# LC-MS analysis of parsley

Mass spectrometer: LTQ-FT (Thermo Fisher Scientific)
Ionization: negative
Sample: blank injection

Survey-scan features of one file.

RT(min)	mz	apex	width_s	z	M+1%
5.03	334.865	2.3e4	13	-	-
10.51	598.853	8.4e3	17	1	11
10.51	394.891	5.1e3	17	-	-
10.51	462.878	4.5e3	17	-	-
10.51	507.876	3.6e3	17	-	-
10.56	588.897	1.4e5	14	1	8
10.56	520.910	1.3e5	14	1	6
10.56	452.923	1.0e5	14	1	6
10.56	656.884	1.0e5	14	1	9
10.56	384.935	1.0e5	14	1	4
10.56	316.948	9.8e4	17	1	4
10.56	724.871	5.8e4	14	1	10
10.56	248.961	3.8e4	14	1	4
10.56	792.859	3.1e4	14	1	14
10.56	860.847	1.2e4	14	-	-
10.56	604.872	9.4e3	14	-	-
10.56	928.834	7.6e3	14	-	-
10.56	536.885	7.0e3	14	-	-
10.56	672.859	6.8e3	14	-	-
10.56	530.866	6.7e3	17	-	-
10.56	622.891	6.6e3	10	-	-
10.56	666.840	6.6e3	17	1	9
10.56	740.846	5.6e3	14	-	-
10.56	468.897	5.2e3	14	-	-
10.56	734.827	4.6e3	14	-	-
10.56	996.822	4.5e3	14	-	-
10.56	180.973	4.4e3	14	-	-
10.56	180.973	3.9e3	17	-	-
10.56	802.815	3.5e3	14	-	-
10.56	581.613	3.5e3	10	-	-
10.56	526.220	3.2e3	17	-	-
10.62	400.909	3.5e3	17	-	-
12.88	377.085	4.1e3	18	-	-
12.94	387.114	3.9e4	15	1	13
12.94	341.109	2.8e4	15	1	11
12.94	404.104	4.0e3	15	-	-
12.94	729.230	3.4e3	15	-	-
13.18	549.167	4.3e3	16	1	21
55.54	526.350	4.9e3	22	1	30
61.77	329.233	2.2e4	37	1	17
